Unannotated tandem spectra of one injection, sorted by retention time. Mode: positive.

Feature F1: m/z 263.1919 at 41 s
60.066 12
80.949 46
82.946 48
83.022 32
88.053 20
88.059 31
96.922 34
126.129 12
127.125 176
129.057 16
129.132 476
130.142 332
131.139 491
142.948 114
143.030 13
161.041 31
164.930 999
222.889 13
230.171 15
244.896 31
245.181 152
263.192 676

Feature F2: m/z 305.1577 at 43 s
80.949 112
138.907 16
142.949 6
305.158 999

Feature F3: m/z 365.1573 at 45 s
80.949 671
82.946 129
96.922 62
98.920 31
112.896 41
138.907 14
164.930 22
180.905 26
180.991 64
181.095 58
186.074 44
187.069 13
196.867 25
198.862 56
206.876 54
208.873 13
228.085 12
291.046 13
306.045 58
307.046 21
347.168 20
365.157 999

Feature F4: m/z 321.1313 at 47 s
80.949 5
92.084 6
135.003 8
186.074 21
187.058 22
279.040 75
280.042 28
321.131 999

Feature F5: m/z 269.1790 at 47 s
69.034 13
80.949 610
82.946 360
85.011 15
86.097 64
87.027 38
90.001 12
92.017 33
100.076 12
115.022 226
123.042 14
142.032 13
143.016 30
160.043 86
164.930 46
181.084 27
208.873 60
227.101 11
228.084 18
229.132 22
252.037 18
269.179 999

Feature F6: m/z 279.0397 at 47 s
57.071 59
59.061 47
80.949 139
82.946 280
90.977 35
98.976 23
110.097 12
121.029 15
149.024 999
150.027 21
159.008 14
164.930 96
177.018 21
205.085 17
210.870 23
221.115 27
279.040 183

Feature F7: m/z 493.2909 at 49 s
80.949 62
82.945 10
84.082 76
102.092 44
123.117 15
128.107 55
141.016 17
147.053 10
184.170 559
185.173 10
228.085 11
257.163 974
258.166 999
259.019 72
259.169 125
306.045 16
324.179 25
493.292 255

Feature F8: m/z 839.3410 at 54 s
425.137 650
426.139 64
437.194 81
453.168 999
454.171 104

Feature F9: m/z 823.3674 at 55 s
409.163 262
410.166 13
437.194 999
438.198 124

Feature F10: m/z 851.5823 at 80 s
59.061 999
102.128 119
851.585 126

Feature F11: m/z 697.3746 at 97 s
59.061 999
697.373 163

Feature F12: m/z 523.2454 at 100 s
60.082 42
86.097 187
104.107 20
125.000 108
184.074 999
185.077 75
523.246 206

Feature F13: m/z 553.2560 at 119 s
88.113 226
89.116 14
419.183 71
420.186 7
553.257 999

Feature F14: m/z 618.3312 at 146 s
59.061 27
88.113 330
150.174 16
618.331 999

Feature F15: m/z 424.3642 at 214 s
59.061 38
88.113 999
89.116 15
92.092 11

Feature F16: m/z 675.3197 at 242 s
57.071 16
84.935 13
88.894 13
92.085 20
110.089 14
165.031 139
212.066 14
251.272 14
323.139 32
353.187 58
416.331 13
441.208 15
505.110 17
554.249 14
675.320 999

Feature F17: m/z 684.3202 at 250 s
59.061 103
73.048 95
91.058 152
129.952 20
167.056 39
222.001 23
225.042 34
239.095 46
285.009 49
287.987 22
299.061 31
355.071 32
359.030 122
360.029 25
399.785 24
429.090 107
643.294 999
644.295 131
684.319 30

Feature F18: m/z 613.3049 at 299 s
102.129 96
124.938 72
142.948 999
327.253 114
334.933 66
428.749 78
493.352 349
501.351 82

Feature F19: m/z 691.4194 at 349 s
56.004 51
198.851 67
209.857 65
301.142 462
304.734 72
413.267 999
414.271 133
510.211 75
592.745 75

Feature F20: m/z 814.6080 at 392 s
60.082 13
86.097 145
89.925 10
104.108 12
125.000 121
184.074 999
197.217 11
251.034 11
265.821 12
523.196 12
603.608 13
624.175 12
756.554 166
757.557 23

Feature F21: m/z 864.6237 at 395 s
60.082 28
86.097 180
125.000 111
184.074 999
185.077 13
806.570 174
807.575 44

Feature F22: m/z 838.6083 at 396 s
60.082 28
86.097 148
92.092 10
125.000 103
184.074 999
185.077 20
780.556 147
781.557 26

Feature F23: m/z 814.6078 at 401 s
60.082 27
86.097 159
125.000 76
184.074 999
756.555 160
757.556 38

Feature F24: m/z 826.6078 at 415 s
67.988 15
86.097 155
101.057 17
125.000 96
184.074 999
185.077 16
279.251 18
331.789 17
427.861 18
544.370 16
768.555 165

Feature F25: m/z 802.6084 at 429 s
60.082 19
86.097 172
125.000 76
184.074 999
413.265 50
623.950 12
744.552 140
745.556 22

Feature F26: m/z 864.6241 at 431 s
60.082 36
71.074 11
86.097 173
92.091 11
125.000 104
184.074 999
185.077 21
806.572 140
807.573 32

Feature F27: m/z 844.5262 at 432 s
61.941 42
71.074 92
86.097 904
92.092 89
127.981 54
162.956 481
184.074 302
291.231 53
347.765 48
486.116 70
502.679 56
661.458 193
722.239 60
785.451 793
786.447 90
844.526 999

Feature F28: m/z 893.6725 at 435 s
71.074 11
86.097 206
92.084 20
104.108 14
125.000 101
184.074 999
185.077 21
380.679 11
806.571 192
807.568 39

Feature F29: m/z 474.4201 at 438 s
59.061 999
60.064 17
150.068 39
151.076 128
152.083 11
191.107 49
416.365 224
417.369 28

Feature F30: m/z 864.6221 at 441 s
60.082 30
71.074 12
86.097 169
104.108 12
125.000 87
184.074 999
185.077 26
806.570 161
807.573 50

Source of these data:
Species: Homo sapiens
Preparation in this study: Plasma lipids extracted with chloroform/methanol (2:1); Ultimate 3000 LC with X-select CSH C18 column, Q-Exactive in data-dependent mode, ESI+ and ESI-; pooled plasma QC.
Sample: extract: chloroform/methanol (2:1); material: plasma; method: positive mode (ESI+)
Dataset: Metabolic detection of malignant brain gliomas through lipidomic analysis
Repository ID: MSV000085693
